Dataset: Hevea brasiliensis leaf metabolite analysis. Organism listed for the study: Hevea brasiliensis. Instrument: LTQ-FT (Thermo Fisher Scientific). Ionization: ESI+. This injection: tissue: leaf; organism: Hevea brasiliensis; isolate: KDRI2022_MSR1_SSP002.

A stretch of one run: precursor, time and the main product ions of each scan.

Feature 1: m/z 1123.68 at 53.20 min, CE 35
m/z 1065.64, 100 / 1105.63, 24 / 994.59, 7 / 1095.63, 4.

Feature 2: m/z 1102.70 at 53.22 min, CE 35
m/z 665.35, 100 / 666.30, 99 / 1084.63, 69 / 1044.49, 32 / 648.41, 30 / 647.25, 22 / 486.33, 20 / 485.48, 19 / 607.37, 15 / 989.45, 14 / 892.45, 14 / 893.48, 10 / 633.24, 10 / 608.37, 10 / 514.13, 9 / 487.21, 8 / 504.46, 6 / 391.42, 5 / 971.45, 5 / 834.08, 5 / 392.41, 5 / 339.22, 5 / 357.38, 4 / 358.13, 4 / 764.18, 4.

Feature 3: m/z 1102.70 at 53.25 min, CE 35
m/z 666.29, 100 / 665.36, 77 / 1084.64, 62 / 1044.52, 32 / 647.29, 30 / 648.40, 29 / 486.25, 22 / 485.28, 18 / 892.46, 16 / 607.20, 9 / 339.30, 8 / 608.45, 7 / 971.60, 7 / 893.38, 7 / 745.47, 6 / 487.18, 6 / 632.48, 6 / 835.54, 5 / 633.24, 5 / 874.20, 5 / 504.33, 5 / 891.54, 5 / 989.56, 4 / 860.26, 4.

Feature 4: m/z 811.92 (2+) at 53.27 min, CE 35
m/z 737.33, 100 / 680.82, 39 / 736.68, 37 / 789.03, 28 / 680.16, 27 / 738.06, 22 / 666.57, 18 / 681.50, 14 / 723.11, 14 / 1166.52, 13 / 794.17, 13 / 1165.59, 12 / 728.55, 9 / 1067.47, 7 / 1066.44, 7 / 1223.59, 7 / 723.88, 6 / 1164.58, 6 / 802.36, 5 / 1222.68, 5.

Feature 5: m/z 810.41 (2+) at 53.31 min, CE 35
m/z 736.52, 100 / 680.02, 53 / 788.03, 18 / 1164.54, 17 / 722.62, 13 / 665.92, 10 / 793.53, 9 / 1165.64, 8 / 1065.49, 8 / 1221.59, 7 / 727.68, 6 / 1222.70, 4.

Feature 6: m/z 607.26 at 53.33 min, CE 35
m/z 395.24, 100 / 363.31, 9 / 396.37, 8.

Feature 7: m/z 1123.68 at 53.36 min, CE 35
m/z 1065.62, 100 / 1105.65, 24 / 994.58, 7.

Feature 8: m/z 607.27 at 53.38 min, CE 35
m/z 395.23, 100 / 363.20, 10 / 396.23, 9.

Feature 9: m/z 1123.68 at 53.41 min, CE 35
m/z 1065.62, 100 / 1105.63, 24 / 994.57, 7.

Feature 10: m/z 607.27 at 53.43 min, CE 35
m/z 395.21, 100 / 363.20, 10 / 396.22, 9.

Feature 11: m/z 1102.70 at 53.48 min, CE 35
m/z 666.28, 100 / 665.25, 65 / 1044.39, 36 / 1084.42, 35 / 647.36, 24 / 486.23, 20 / 648.48, 20 / 485.28, 17 / 971.43, 10 / 892.42, 10 / 608.34, 9 / 989.51, 7 / 505.28, 6 / 607.21, 6 / 339.05, 6 / 746.34, 6 / 834.80, 4 / 373.37, 4.

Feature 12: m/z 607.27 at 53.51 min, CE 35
m/z 395.21, 100 / 396.24, 9 / 363.21, 8.

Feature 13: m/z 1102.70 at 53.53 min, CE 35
m/z 666.36, 100 / 665.33, 65 / 1084.80, 47 / 1044.47, 37 / 648.37, 31 / 647.27, 20 / 486.30, 19 / 607.40, 13 / 485.38, 12 / 1084.10, 11 / 893.27, 10 / 608.32, 10 / 989.23, 10 / 487.28, 8 / 971.27, 8 / 892.15, 7 / 340.20, 6 / 834.88, 4 / 876.15, 4.

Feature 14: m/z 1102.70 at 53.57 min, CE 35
m/z 666.35, 100 / 665.23, 54 / 1084.66, 43 / 648.33, 25 / 486.33, 21 / 1044.55, 20 / 647.35, 12 / 608.30, 10 / 892.47, 9 / 485.35, 9 / 487.21, 7 / 1043.92, 7 / 339.29, 5 / 504.25, 5 / 392.27, 5 / 1074.38, 4 / 1083.98, 4.

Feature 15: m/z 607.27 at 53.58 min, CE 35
m/z 395.21, 100 / 396.31, 9 / 363.23, 8.

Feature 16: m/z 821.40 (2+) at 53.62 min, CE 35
m/z 812.70, 100 / 682.47, 93 / 804.26, 52 / 1169.43, 48 / 1226.50, 48 / 668.32, 39 / 738.97, 36 / 1133.62, 35 / 1246.60, 34 / 1227.61, 28 / 478.29, 27 / 676.97, 22 / 648.49, 21 / 668.96, 20 / 724.98, 20 / 733.40, 19 / 813.53, 18 / 1170.60, 16 / 1247.72, 16 / 577.35, 15 / 798.93, 15 / 804.92, 14 / 962.38, 14 / 1134.66, 13 / 396.21, 13 / 1070.46, 12 / 583.29, 12 / 690.80, 11 / 659.59, 11 / 1059.40, 11 / 701.80, 11 / 734.01, 11 / 693.76, 10 / 421.27, 10 / 1141.67, 10 / 660.53, 10.

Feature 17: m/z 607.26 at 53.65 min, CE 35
m/z 395.23, 100 / 363.22, 11 / 396.24, 9.

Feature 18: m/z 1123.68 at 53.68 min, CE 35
m/z 1065.60, 100 / 1105.67, 23 / 994.58, 7.

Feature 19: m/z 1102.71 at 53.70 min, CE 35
m/z 666.37, 100 / 665.27, 63 / 1084.67, 46 / 1044.36, 34 / 648.36, 22 / 485.32, 17 / 647.22, 15 / 607.43, 13 / 486.32, 13 / 892.37, 10 / 339.25, 9 / 487.31, 8 / 835.25, 8 / 893.36, 7 / 989.41, 6 / 633.25, 4 / 971.42, 4.

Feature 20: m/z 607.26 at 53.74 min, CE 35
m/z 395.21, 100 / 363.21, 10 / 396.23, 10.

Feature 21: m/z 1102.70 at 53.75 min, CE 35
m/z 666.37, 100 / 665.33, 62 / 1084.67, 54 / 1044.42, 35 / 647.29, 24 / 485.42, 23 / 648.41, 18 / 486.42, 15 / 892.42, 11 / 339.21, 7 / 607.42, 6 / 860.36, 5 / 608.39, 5 / 893.40, 4 / 988.69, 4.

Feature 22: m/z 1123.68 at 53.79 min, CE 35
m/z 1065.63, 100 / 1105.66, 24 / 994.59, 7 / 1066.64, 4.

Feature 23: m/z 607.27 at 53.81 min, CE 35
m/z 395.21, 100 / 396.24, 10 / 363.27, 9.

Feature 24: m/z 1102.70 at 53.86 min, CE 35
m/z 666.34, 100 / 665.31, 61 / 1084.68, 43 / 647.35, 21 / 648.31, 20 / 485.33, 16 / 608.42, 15 / 1044.66, 14 / 1044.00, 12 / 892.60, 11 / 486.26, 11 / 339.21, 10 / 989.62, 8 / 1074.15, 7 / 893.44, 6 / 607.27, 5 / 487.30, 5 / 504.60, 4 / 971.66, 4.

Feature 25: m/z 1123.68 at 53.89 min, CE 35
m/z 1065.62, 100 / 1105.62, 24 / 994.59, 8.

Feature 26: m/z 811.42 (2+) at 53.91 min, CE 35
m/z 736.76, 100 / 680.55, 47 / 737.53, 22 / 788.33, 18 / 1165.57, 18 / 679.78, 15 / 666.24, 13 / 722.85, 12 / 1164.49, 10 / 1222.60, 7 / 1066.46, 7 / 794.11, 7 / 789.13, 6 / 802.04, 5 / 793.33, 5 / 1065.38, 5 / 1166.57, 5.

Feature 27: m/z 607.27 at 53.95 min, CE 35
m/z 395.21, 100 / 363.21, 10 / 396.20, 10.

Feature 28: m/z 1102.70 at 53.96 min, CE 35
m/z 666.44, 100 / 665.30, 80 / 1084.76, 33 / 1044.54, 27 / 648.34, 25 / 486.32, 17 / 485.37, 15 / 647.17, 12 / 893.50, 11 / 1043.73, 8 / 1084.10, 8 / 487.24, 8 / 608.33, 8 / 607.29, 7 / 971.45, 6 / 339.19, 6 / 892.46, 5 / 515.40, 5 / 504.31, 4 / 745.44, 4 / 505.20, 4.

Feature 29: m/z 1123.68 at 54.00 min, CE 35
m/z 1065.60, 100 / 1105.64, 25 / 994.56, 8 / 1066.65, 5 / 1037.62, 4 / 1095.65, 4.

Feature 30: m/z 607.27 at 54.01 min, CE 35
m/z 395.24, 100 / 363.20, 9 / 396.26, 8.
